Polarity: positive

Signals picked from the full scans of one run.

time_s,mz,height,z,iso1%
513,143.041,1.0e1,-,-
514,130.012,2.5e1,-,-
514,111.989,2.3e1,-,-
514,111.522,1.7e1,-,-
514,145.934,1.5e1,-,-
515,113.019,8.1e0,-,-
516,141.964,4.5e1,-,-
516,116.979,6.1e0,-,-
517,110.022,2.9e1,-,-
517,258.875,1.0e1,-,-
518,153.985,6.1e0,-,-
518,128.955,5.1e1,-,-
518,159.975,1.2e1,-,-
518,149.957,6.4e0,-,-
520,184.979,1.1e1,-,-
521,169.981,1.7e1,-,-
521,117.964,1.5e1,-,-
521,116.987,5.5e0,-,-
522,111.522,1.4e1,-,-
522,143.042,1.2e1,-,-
523,112.523,1.4e1,-,-
523,171.994,1.5e1,-,-
524,111.987,2.1e1,-,-
526,115.971,1.8e1,-,-
527,165.990,8.3e0,-,-
528,143.961,1.1e1,-,-
528,112.967,1.3e1,-,-
529,158.007,3.0e1,-,-
529,102.015,1.2e1,-,-
530,230.242,9.1e0,-,-
530,153.132,5.5e0,-,-
531,241.876,1.8e1,-,-
532,115.967,2.1e1,-,-
532,113.021,9.1e0,-,-
532,100.012,7.7e0,-,-
533,140.999,9.1e0,-,-
533,467.244,8.1e0,-,-
533,126.960,6.1e0,-,-
533,145.941,1.7e1,-,-
534,143.041,1.0e1,-,-
534,140.960,7.7e0,-,-
534,139.991,2.4e1,-,-
534,171.990,1.1e1,-,-
534,100.017,7.1e0,-,-
534,127.974,6.1e0,-,-
535,159.968,1.2e1,-,-
536,110.022,3.4e1,-,-
536,140.999,9.1e0,-,-
537,158.006,3.0e1,-,-
537,112.524,9.1e0,-,-
538,186.956,4.4e1,-,-
538,154.989,2.3e1,-,-
538,100.511,2.0e1,-,-
538,115.965,1.8e1,-,-
538,143.967,1.7e1,-,-
538,467.241,1.0e1,-,-
538,114.972,1.0e1,-,-
539,101.077,8.1e0,-,-
539,102.032,7.1e0,-,-
540,112.967,1.6e1,-,-
540,111.523,1.6e1,-,-
540,355.232,1.1e1,-,-
541,279.227,2.6e1,-,-
541,297.227,1.0e1,-,-
541,159.963,1.1e1,-,-
542,143.044,1.1e1,-,-
543,158.007,2.7e1,-,-
543,169.977,1.9e1,-,-
544,102.015,1.0e1,-,-
544,100.015,7.1e0,-,-
545,141.967,4.3e1,-,-
545,425.115,3.4e1,-,-
545,113.967,5.0e1,-,-
545,419.209,3.8e1,-,-
545,281.094,3.2e1,-,-
545,263.085,9.6e0,-,-
545,165.988,6.1e0,-,-
546,411.151,1.5e1,-,-
546,223.982,8.1e0,-,-
546,426.122,1.1e1,-,-
547,795.272,5.3e1,1,47
547,466.190,4.5e1,-,-
547,795.281,5.7e1,-,-
547,791.329,2.4e1,-,-
547,101.074,1.2e1,-,-
547,126.965,8.7e0,-,-
548,790.312,4.0e1,-,-
548,369.150,2.5e1,1,36
548,129.060,1.2e1,-,-
548,366.022,1.1e1,-,-
548,119.047,1.0e1,-,-
548,112.520,9.1e0,-,-
548,405.198,3.4e1,-,-
548,487.074,2.7e1,-,-
548,811.243,8.1e0,-,-
549,419.202,4.4e1,-,-
549,466.196,3.3e1,-,-
549,488.222,1.5e1,-,-
549,427.111,6.6e0,-,-
550,169.984,1.7e1,-,-
550,137.982,8.1e0,-,-
550,155.977,7.1e0,-,-
550,263.066,5.3e0,-,-
551,158.005,3.8e1,-,-
551,487.208,1.1e1,-,-
551,102.096,8.1e0,-,-
552,141.963,4.8e1,-,-
552,288.274,9.8e0,-,-
553,186.959,4.1e1,-,-
553,139.987,2.3e1,-,-
553,171.992,1.4e1,-,-
553,100.513,2.1e1,-,-
554,241.872,1.5e1,-,-
554,169.973,1.3e1,-,-
554,100.014,7.1e0,-,-
555,130.012,2.1e1,-,-
555,113.970,5.6e1,-,-
555,117.963,1.0e1,-,-
555,143.040,1.0e1,-,-
555,277.171,7.1e0,-,-
556,110.020,2.2e1,-,-
556,102.020,1.5e1,-,-
556,117.971,8.1e0,-,-
557,116.974,6.1e0,-,-
557,115.969,2.2e1,-,-
557,114.974,1.2e1,-,-
558,101.075,1.0e1,-,-
558,186.957,4.7e1,-,-
558,140.997,8.7e0,-,-
559,141.957,3.3e1,-,-
559,111.989,1.5e1,-,-
559,113.017,7.7e0,-,-
559,129.957,6.1e0,-,-
560,111.527,1.4e1,-,-
561,111.985,2.0e1,-,-
561,112.965,1.4e1,-,-
562,141.963,5.1e1,-,-
562,186.961,4.3e1,-,-
562,113.969,5.9e1,-,-
563,130.015,2.4e1,-,-
563,100.015,5.5e0,-,-
564,236.936,1.2e1,-,-
565,158.004,3.5e1,-,-
565,111.523,1.0e1,-,-
565,241.873,1.3e1,-,-
566,139.988,2.2e1,-,-
566,241.883,1.9e1,-,-
566,143.956,1.2e1,-,-
566,186.957,3.9e1,-,-
567,169.975,1.4e1,-,-
567,101.073,7.7e0,-,-
567,417.222,9.1e0,-,-
568,112.962,9.3e0,-,-
568,101.076,7.1e0,-,-
569,112.521,1.5e1,-,-
569,110.524,6.9e0,-,-
569,144.981,6.1e0,-,-
572,142.989,6.1e0,-,-
572,141.960,4.3e1,-,-
572,117.965,8.1e0,-,-
573,159.965,1.2e1,-,-
574,115.972,1.9e1,-,-
574,143.965,1.5e1,-,-
574,113.014,7.1e0,-,-
575,114.973,9.1e0,-,-
575,100.015,8.1e0,-,-
575,241.880,1.8e1,-,-
576,143.036,7.1e0,-,-
577,169.976,1.4e1,-,-
577,141.966,5.0e1,-,-
577,158.002,3.2e1,-,-
578,417.225,6.1e0,-,-
579,113.018,1.0e1,-,-
580,128.957,4.9e1,-,-
581,139.988,2.3e1,-,-
581,115.967,1.8e1,-,-
582,112.020,5.4e1,-,-
582,186.956,4.3e1,-,-
582,143.963,1.9e1,-,-
584,101.075,1.1e1,-,-
584,126.963,1.0e1,-,-
584,112.525,1.0e1,-,-
584,116.985,6.4e0,-,-
586,139.989,2.8e1,-,-
587,184.986,1.3e1,-,-
587,156.976,1.4e1,-,-
587,102.017,1.0e1,-,-
588,111.525,1.7e1,-,-
588,111.991,1.7e1,-,-
588,169.979,1.4e1,-,-
589,115.967,1.6e1,-,-
590,158.005,3.4e1,-,-
590,114.976,6.1e0,-,-
591,128.953,4.1e1,-,-
591,158.002,3.5e1,-,-
591,284.901,5.8e0,-,-
591,140.994,9.1e0,-,-
592,183.080,1.8e1,-,-
592,182.978,1.3e1,-,-
592,147.967,7.1e0,-,-
